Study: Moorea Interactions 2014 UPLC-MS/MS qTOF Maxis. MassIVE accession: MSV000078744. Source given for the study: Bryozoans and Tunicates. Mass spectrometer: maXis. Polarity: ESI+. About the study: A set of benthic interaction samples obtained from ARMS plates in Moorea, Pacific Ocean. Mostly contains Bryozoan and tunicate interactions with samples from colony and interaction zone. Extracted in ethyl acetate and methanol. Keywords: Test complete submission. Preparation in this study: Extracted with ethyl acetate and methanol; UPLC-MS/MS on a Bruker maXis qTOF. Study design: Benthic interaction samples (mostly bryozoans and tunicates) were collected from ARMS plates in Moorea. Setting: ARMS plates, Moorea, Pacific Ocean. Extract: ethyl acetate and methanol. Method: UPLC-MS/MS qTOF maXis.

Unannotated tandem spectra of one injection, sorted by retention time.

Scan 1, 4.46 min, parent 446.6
99.3 260
130.9 213
173.0 208
176.8 219
234.8 260
277.8 219
289.7 229
290.4 239
299.9 208
316.6 229
331.4 229
349.4 213
364.4 229
446.6 999

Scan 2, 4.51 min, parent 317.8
82.5 286
101.9 556
124.8 326
161.9 281
173.7 298
186.8 298
213.1 331
234.8 281
255.9 999
260.5 270
267.5 270
299.8 303
299.9 303
317.8 488

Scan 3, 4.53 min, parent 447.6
124.8 534
163.9 546
205.8 523
223.6 720
238.2 569
247.7 639
249.8 546
285.5 581
288.7 523
300.5 999
301.4 650
318.4 523
359.3 639
444.6 569

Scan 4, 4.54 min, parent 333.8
62.6 555
88.3 494
131.9 464
250.5 515
259.0 686
260.2 434
262.0 555
270.7 484
285.8 999
290.5 545
294.5 878
299.5 474
312.5 596
314.4 454

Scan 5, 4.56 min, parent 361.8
109.0 503
109.2 374
134.7 406
145.9 398
164.7 414
186.8 447
236.5 455
255.9 999
299.8 934
300.9 471
301.5 398
302.0 374
313.4 747
354.5 382

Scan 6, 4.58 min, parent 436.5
70.2 333
143.9 390
214.8 495
215.3 398
230.6 333
289.6 390
300.7 390
307.4 487
339.4 414
378.3 593
433.6 406
434.1 365
436.6 999
436.7 357

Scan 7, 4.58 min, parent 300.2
122.9 484
175.9 474
193.7 636
202.9 535
211.6 515
218.8 666
243.3 898
251.1 504
252.3 999
252.8 656
254.8 545
261.1 474
261.3 565
269.5 525

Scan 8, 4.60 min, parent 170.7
47.4 390
49.2 383
56.7 406
69.0 188
116.8 608
129.3 195
129.8 360
131.7 165
134.7 999
135.0 113
142.8 390
152.7 683
152.9 90
155.8 270

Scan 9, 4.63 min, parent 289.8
55.7 236
117.9 327
145.9 257
170.8 227
181.8 244
183.7 227
204.1 222
208.1 284
214.6 275
225.6 240
227.9 999
228.9 528
241.9 545
246.6 222

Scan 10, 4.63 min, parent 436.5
138.8 266
146.9 297
176.9 278
199.5 260
214.2 285
254.6 297
256.5 297
289.5 303
318.5 315
323.8 303
336.0 339
348.4 375
351.7 303
436.5 999

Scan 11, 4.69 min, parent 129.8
116.8 999
121.6 304

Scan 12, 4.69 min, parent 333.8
122.7 260
125.2 290
126.0 238
131.9 255
169.8 286
227.9 999
228.9 224
240.7 317
241.9 312
263.0 229
271.9 704
276.5 264
276.5 295
295.5 260

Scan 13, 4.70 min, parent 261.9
62.4 348
90.9 333
111.9 333
117.9 637
131.9 427
161.0 376
170.7 362
193.4 362
200.6 340
213.6 362
213.9 999
214.9 898
234.6 550
243.9 391

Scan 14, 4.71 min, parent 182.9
97.8 380
101.8 462
120.8 347
122.9 347
124.8 999
124.8 322
124.9 347
133.8 487
138.8 339
140.8 363
142.8 421
155.7 396
172.7 314
180.8 430

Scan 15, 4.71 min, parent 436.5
234.8 489
263.0 400
293.6 351
314.4 379
316.2 303
327.8 310
329.4 310
332.7 324
343.4 331
350.7 303
359.7 303
359.8 324
367.3 372
436.5 999

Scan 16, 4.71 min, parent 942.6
86.8 330
320.6 302
484.4 532
509.5 385
510.5 275
572.0 367
579.4 321
596.3 541
684.7 376
707.6 467
755.2 312
779.1 348
779.5 348
942.6 999

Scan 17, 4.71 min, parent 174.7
52.4 392
66.0 292
78.4 284
88.8 438
114.9 292
117.9 361
133.8 408
134.7 999
138.7 469
139.7 300
140.8 261
156.7 300
158.7 838
174.7 615

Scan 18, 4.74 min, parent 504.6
68.8 176
147.8 170
167.4 134
175.2 144
190.9 183
210.7 153
243.0 180
292.4 144
398.3 153
433.9 147
434.5 137
447.2 137
504.5 160
504.6 999

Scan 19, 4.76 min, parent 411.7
118.9 999
155.8 533
226.8 522
236.8 555
238.8 633
244.6 599
266.8 621
268.1 533
273.6 511
280.5 533
347.2 611
352.4 511
358.1 533
370.4 655

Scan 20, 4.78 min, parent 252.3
83.5 444
113.8 470
162.7 512
169.8 478
171.3 393
176.6 512
176.8 410
198.3 512
211.6 418
216.6 914
226.8 393
234.3 435
234.6 999
241.6 444

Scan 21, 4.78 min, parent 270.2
174.3 401
187.3 370
189.3 611
203.3 389
207.3 401
213.3 419
221.3 938
225.3 419
230.3 660
232.6 382
234.3 611
243.3 999
252.3 679
253.9 530

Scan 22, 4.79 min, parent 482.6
132.4 330
146.9 324
208.8 413
210.8 324
213.9 445
226.8 419
231.1 350
276.8 439
319.8 497
336.8 528
337.8 335
397.5 335
411.7 999
412.7 753

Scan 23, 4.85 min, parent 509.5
139.3 162
174.8 139
193.8 162
211.8 142
236.8 139
276.7 142
280.5 139
296.8 152
326.5 175
402.0 149
422.4 145
435.6 155
473.6 207
509.5 999

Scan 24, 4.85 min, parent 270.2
139.8 434
166.3 485
179.3 391
186.3 442
189.3 420
193.3 391
195.3 398
221.3 413
225.3 449
231.8 413
234.8 449
243.3 999
253.8 405
261.3 507

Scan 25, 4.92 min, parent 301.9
65.3 243
105.9 261
127.9 284
131.2 220
154.4 321
182.8 243
202.5 197
214.6 206
220.8 206
230.6 197
242.6 192
250.5 206
291.0 229
301.9 999

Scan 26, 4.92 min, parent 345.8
101.9 244
103.6 300
173.8 293
183.8 425
218.8 275
230.6 300
238.7 275
275.4 262
283.9 999
284.9 237
311.7 331
312.5 244
329.8 368
345.8 319

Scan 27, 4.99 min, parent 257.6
106.9 597
109.9 532
132.8 532
140.7 467
156.8 576
198.6 543
200.6 999
216.6 640
219.6 467
233.8 586
234.6 966
249.6 521
255.6 564
257.8 576

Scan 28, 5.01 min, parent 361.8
204.7 440
253.9 423
255.9 847
259.7 432
273.0 406
276.5 406
297.5 533
299.8 999
300.4 593
300.8 432
312.5 440
329.4 390
336.4 483
361.8 703

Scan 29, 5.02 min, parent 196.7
61.3 288
89.0 300
116.8 253
118.8 311
123.0 294
123.9 294
130.9 217
138.8 605
139.7 217
140.8 282
156.7 999
158.7 194
174.7 735
176.7 241

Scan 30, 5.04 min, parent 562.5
104.0 348
132.9 157
134.9 212
183.8 465
196.4 183
387.2 220
394.4 146
404.2 146
468.2 165
507.0 172
518.1 157
543.5 209
545.5 318
562.5 999

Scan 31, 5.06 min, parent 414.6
66.1 242
88.0 252
109.1 237
118.9 999
134.8 247
134.9 242
180.8 242
196.8 287
242.7 228
270.0 228
302.4 287
352.3 386
353.8 252
368.3 242

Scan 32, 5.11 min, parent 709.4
279.8 278
346.8 271
406.5 251
419.2 384
436.5 999
495.0 291
547.0 258
550.5 265
560.4 251
597.6 258
611.8 245
621.0 271
632.4 291
651.8 245

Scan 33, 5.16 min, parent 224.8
45.0 398
118.8 417
122.7 388
122.8 456
138.8 921
143.8 407
156.7 611
166.7 446
168.8 378
174.7 999
175.8 465
184.7 485
200.6 495
210.7 388

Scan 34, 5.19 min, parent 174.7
98.8 371
107.3 295
116.8 265
118.5 174
120.8 386
120.8 295
134.7 522
138.7 900
138.8 272
139.7 235
142.8 371
156.7 522
157.7 371
174.7 999

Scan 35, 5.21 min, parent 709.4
158.8 52
208.8 48
232.8 49
295.8 53
342.7 52
434.7 60
436.5 999
437.4 55
437.5 311
438.5 158
455.5 49
515.6 52
535.0 50
623.9 55

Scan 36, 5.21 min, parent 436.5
102.0 229
155.8 244
175.5 214
229.9 268
244.7 219
272.6 224
276.7 249
286.2 283
330.9 292
332.4 249
369.3 302
370.3 214
434.6 210
436.5 999

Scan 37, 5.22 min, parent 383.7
164.9 375
172.8 382
178.8 345
181.6 309
226.9 389
232.6 404
233.6 360
251.0 375
265.7 448
272.5 323
306.5 411
362.7 323
376.1 375
383.7 999

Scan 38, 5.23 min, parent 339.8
106.9 237
127.8 272
127.9 237
164.8 278
171.7 252
180.8 252
202.8 237
218.7 252
244.7 217
251.5 278
265.5 232
268.5 217
320.4 262
339.8 999

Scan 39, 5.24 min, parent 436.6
104.9 327
119.9 303
143.9 297
158.8 273
232.8 285
234.1 327
244.7 315
250.8 297
266.9 303
292.0 279
344.3 297
347.7 291
378.6 303
436.6 999

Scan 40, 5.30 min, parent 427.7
104.0 75
104.9 72
128.9 82
160.9 72
178.9 70
180.8 70
184.8 70
222.7 72
231.8 80
267.7 75
281.8 69
291.2 73
327.9 70
427.7 999

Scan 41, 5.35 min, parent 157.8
68.7 315
106.8 999
107.3 473
116.8 631
118.8 305
134.7 147
134.8 589
139.0 526
139.2 452
142.8 536
145.3 484
152.7 526
154.9 379

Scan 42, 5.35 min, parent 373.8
80.5 459
89.4 434
101.9 393
104.9 434
133.9 401
134.9 393
148.9 401
258.8 450
311.9 999
312.9 524
337.4 410
342.5 450
354.4 500
373.8 958

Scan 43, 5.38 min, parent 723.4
186.8 94
288.2 112
330.5 97
436.3 110
436.6 999
437.6 117
444.1 82
502.5 150
531.1 89
558.9 125
607.5 148
612.2 112
636.2 87
667.2 89

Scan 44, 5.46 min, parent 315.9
105.9 577
118.7 369
126.9 323
138.3 446
164.8 346
212.6 400
238.5 330
244.8 469
258.5 561
269.9 400
288.5 461
297.9 338
308.2 415
315.9 999

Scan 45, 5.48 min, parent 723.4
282.3 79
309.8 67
339.8 67
424.3 112
427.4 85
436.5 999
437.6 344
438.6 72
549.0 71
567.6 85
580.9 79
591.9 66
631.4 63
665.5 66

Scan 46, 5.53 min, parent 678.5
150.8 262
309.8 209
366.6 223
377.6 262
436.5 427
437.6 407
492.0 218
501.8 218
510.0 218
519.7 519
520.8 228
540.1 267
631.9 257
678.5 999

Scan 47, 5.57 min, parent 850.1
104.0 196
376.3 200
434.7 152
436.4 244
436.6 999
436.6 144
437.5 408
437.6 196
452.5 152
518.4 172
602.0 144
614.8 160
727.8 148
731.6 148

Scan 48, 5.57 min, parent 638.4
218.7 219
219.3 286
240.7 247
298.2 247
306.7 292
392.6 247
436.6 999
445.9 247
457.6 225
524.4 253
528.1 376
562.5 225
581.5 225
618.5 241

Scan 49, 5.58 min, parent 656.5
61.9 321
76.6 407
174.9 300
258.7 371
372.3 307
436.5 999
437.5 300
443.6 321
514.0 378
517.7 285
605.7 400
607.8 278
636.3 300
656.2 335

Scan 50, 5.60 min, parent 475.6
106.8 307
115.9 319
158.9 276
183.8 307
188.8 282
340.3 331
382.5 294
395.6 362
400.4 270
404.6 282
416.6 999
429.8 331
475.6 282
475.6 300

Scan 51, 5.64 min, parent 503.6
71.0 404
104.0 547
146.8 268
330.7 262
370.7 268
382.3 273
390.8 321
392.3 262
408.5 321
411.1 291
426.2 273
426.2 315
444.6 999
499.7 280

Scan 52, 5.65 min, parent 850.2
104.0 182
183.8 150
435.6 107
436.5 138
436.6 999
437.6 244
437.6 147
438.6 135
475.6 110
503.6 110
550.9 150
565.5 119
734.6 119
831.1 157

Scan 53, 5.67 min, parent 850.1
124.3 168
183.8 142
257.7 216
335.0 155
342.4 145
429.0 116
436.5 999
437.6 774
440.2 129
452.5 151
468.6 142
597.9 122
618.1 129
684.7 126

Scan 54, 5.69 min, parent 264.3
77.1 518
96.9 435
101.9 472
104.0 509
105.0 435
138.3 999
142.8 490
148.3 490
182.7 481
192.7 472
221.7 463
223.8 435
236.8 444
243.7 453

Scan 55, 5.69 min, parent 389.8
88.5 487
95.6 487
138.9 435
145.9 444
161.9 410
193.9 444
201.7 444
266.9 427
283.9 427
308.5 435
323.0 538
327.8 606
328.8 811
389.8 999

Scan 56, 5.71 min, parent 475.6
104.0 388
146.8 183
238.6 148
333.3 122
340.5 143
349.4 129
370.8 136
372.3 120
372.7 120
413.6 139
414.6 136
416.6 999
417.6 187
435.2 125

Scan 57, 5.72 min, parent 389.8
118.9 234
131.9 294
134.7 212
140.6 238
157.3 212
246.7 216
283.9 610
291.2 290
291.4 225
319.4 234
320.4 260
327.8 329
371.8 216
389.8 999

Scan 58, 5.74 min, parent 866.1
344.7 97
436.5 95
438.6 88
444.7 90
451.6 97
452.5 999
452.6 80
453.5 192
453.5 90
453.7 97
454.7 80
457.1 101
627.9 97
679.6 86

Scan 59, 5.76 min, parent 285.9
99.2 382
125.9 445
132.8 375
138.3 375
147.3 398
150.8 367
154.7 375
173.9 562
183.8 492
208.6 414
218.7 398
223.8 406
229.9 999
261.5 414

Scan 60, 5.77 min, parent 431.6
98.9 384
106.9 397
119.9 370
127.4 377
181.8 331
200.7 357
229.8 351
235.1 331
245.5 370
260.8 331
307.6 344
314.4 331
327.4 344
327.8 999

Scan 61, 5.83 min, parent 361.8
130.8 119
165.9 139
202.2 134
202.2 114
224.6 123
248.8 139
256.9 141
269.9 999
270.9 235
283.0 136
298.9 117
313.8 447
334.7 150
361.8 326

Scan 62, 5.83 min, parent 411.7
78.0 88
114.9 90
138.8 108
152.8 86
228.7 97
236.7 107
237.8 92
292.5 92
307.8 88
340.7 99
354.0 95
362.1 92
387.5 88
411.7 999

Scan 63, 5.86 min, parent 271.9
90.8 549
104.0 670
116.9 483
120.3 527
158.0 999
160.9 615
166.3 571
171.9 494
190.7 593
218.8 549
221.8 549
227.6 593
233.6 571
269.9 692

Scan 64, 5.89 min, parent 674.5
104.0 314
183.8 371
184.8 321
196.3 407
291.8 357
308.7 314
345.8 321
366.6 300
400.7 307
497.5 350
515.3 435
519.7 999
524.4 328
624.9 357

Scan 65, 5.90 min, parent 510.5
104.0 346
149.3 166
152.8 162
183.8 999
186.8 169
199.9 187
268.3 173
300.0 194
305.0 184
314.7 194
372.5 173
395.6 194
507.6 184
510.5 854

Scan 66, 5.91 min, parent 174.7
83.4 343
96.1 135
112.9 323
117.7 375
118.8 406
122.5 427
122.8 489
124.8 468
138.7 448
140.8 562
156.7 884
158.9 448
174.7 999

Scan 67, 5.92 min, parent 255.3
76.6 513
104.0 476
126.8 588
132.8 448
140.7 485
156.7 467
182.2 616
198.6 448
201.6 457
204.7 467
221.7 560
232.2 644
234.6 999
235.1 523

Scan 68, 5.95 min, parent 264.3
63.8 524
104.0 554
111.4 514
129.3 564
138.0 514
138.3 643
146.7 544
150.3 524
157.3 999
162.7 633
166.7 554
183.8 860
192.7 722
262.7 564

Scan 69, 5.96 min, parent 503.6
104.0 999
183.8 363
238.7 400
298.8 496
308.4 385
358.5 355
379.0 392
394.2 385
442.6 459
444.3 355
444.6 940
445.6 481
456.5 377
498.4 370

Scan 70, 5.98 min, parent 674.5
120.9 185
144.8 189
264.9 185
319.7 193
404.6 193
488.0 185
501.8 614
517.8 197
519.7 999
519.8 205
520.7 357
520.8 193
599.6 205
602.0 193

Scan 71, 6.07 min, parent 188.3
56.7 373
78.6 367
83.0 430
96.3 322
122.8 316
147.8 341
149.8 360
155.9 999
156.8 367
157.3 316
158.8 367
164.8 474
176.8 512
185.8 379

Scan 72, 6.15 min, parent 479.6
70.5 258
99.6 263
104.0 999
124.8 583
136.9 277
143.6 263
167.8 559
183.8 879
324.8 282
338.8 263
408.4 268
420.6 339
459.6 411
479.6 301

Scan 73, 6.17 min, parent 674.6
69.5 177
155.8 177
171.8 184
263.9 205
292.6 166
378.7 187
456.5 184
493.1 191
501.8 402
502.8 166
519.7 999
520.7 399
599.6 173
625.9 177

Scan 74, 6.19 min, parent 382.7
124.9 489
136.9 489
138.3 469
138.3 562
138.8 729
156.1 510
157.3 573
182.7 999
192.8 552
203.7 583
263.5 531
274.7 531
276.5 489
285.6 489

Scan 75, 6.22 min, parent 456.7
104.0 530
112.9 335
115.9 725
157.8 664
176.7 530
198.8 329
199.8 323
217.3 329
284.2 360
284.8 329
312.8 981
321.8 347
397.7 840
456.7 999

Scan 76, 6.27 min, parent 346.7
101.1 450
112.8 366
117.9 351
138.3 351
147.3 442
148.1 412
154.9 366
213.9 427
238.0 420
272.6 420
272.6 374
297.9 999
298.9 541
346.8 389

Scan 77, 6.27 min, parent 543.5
104.0 584
183.8 725
277.3 246
338.8 292
349.6 274
376.6 237
394.9 242
396.9 292
436.5 242
475.1 287
484.5 999
485.6 351
490.0 274
506.8 233

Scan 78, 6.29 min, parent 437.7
50.7 232
124.9 214
154.8 478
181.8 435
240.6 218
242.8 189
256.9 214
265.9 999
266.9 524
283.9 389
284.6 200
285.7 200
356.5 246
435.6 203

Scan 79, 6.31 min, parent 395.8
113.6 79
120.9 73
138.9 89
142.9 76
151.3 82
178.9 85
192.7 89
212.2 73
276.2 75
288.2 104
318.9 73
330.5 92
356.6 101
395.8 999

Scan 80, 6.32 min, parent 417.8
121.7 140
155.7 172
163.9 138
188.9 148
230.8 135
255.9 187
311.9 822
312.9 213
324.9 135
355.8 578
356.8 239
367.8 135
399.8 164
417.8 999

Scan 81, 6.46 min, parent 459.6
120.8 553
154.7 394
197.8 394
218.8 401
240.7 416
255.9 659
288.6 401
292.8 409
341.8 689
407.8 431
416.6 999
418.6 416
456.7 462
459.7 416

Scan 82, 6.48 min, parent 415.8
54.0 331
94.9 331
155.8 535
165.9 484
166.3 344
206.2 395
233.7 350
276.3 375
278.8 375
323.8 999
324.9 407
355.8 827
367.8 598
415.8 916

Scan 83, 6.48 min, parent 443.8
131.9 231
166.3 151
231.3 160
270.6 143
272.7 157
293.9 248
301.5 151
305.4 171
339.6 165
381.8 999
382.8 363
418.5 140
441.9 143
443.8 974

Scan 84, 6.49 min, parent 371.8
117.9 166
117.9 107
142.9 97
225.7 102
235.1 111
255.2 113
277.9 93
312.4 95
322.9 91
323.8 999
324.8 211
353.8 95
369.7 93
371.8 132

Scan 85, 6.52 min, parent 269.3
112.8 706
130.8 431
133.8 413
138.3 999
151.3 551
162.7 551
166.0 396
166.3 422
179.7 405
182.8 431
183.8 603
196.7 465
198.7 457
222.7 534

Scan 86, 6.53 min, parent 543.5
104.0 209
136.3 124
200.8 122
236.8 133
259.8 129
282.7 124
296.1 168
307.3 131
326.2 126
328.1 145
338.8 260
388.7 147
419.6 131
484.5 999

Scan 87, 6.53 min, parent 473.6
72.6 258
88.8 264
96.7 275
143.9 285
152.8 258
176.7 500
176.8 280
257.7 275
350.8 340
412.6 439
428.6 291
430.6 999
432.6 280
473.7 324

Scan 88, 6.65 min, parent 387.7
120.9 407
128.9 614
133.9 335
148.8 385
157.8 435
159.7 342
161.7 350
172.8 350
206.3 442
209.8 357
366.6 342
384.7 999
385.7 514
385.8 392

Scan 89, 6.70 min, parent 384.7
95.9 446
104.9 429
126.9 429
140.9 355
143.8 413
148.9 380
154.7 371
157.3 603
176.8 388
210.7 421
278.5 429
359.6 421
381.8 380
384.7 999

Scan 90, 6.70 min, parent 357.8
59.9 224
72.9 258
116.8 244
154.7 214
177.7 219
210.6 249
212.8 219
225.7 263
238.2 263
291.5 249
303.7 214
309.9 224
355.8 253
357.8 999

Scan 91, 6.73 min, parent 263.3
74.4 385
97.1 385
118.7 412
120.3 623
136.7 999
142.8 477
154.7 742
155.4 458
156.9 412
190.7 403
192.7 412
229.5 385
260.6 422
260.7 422
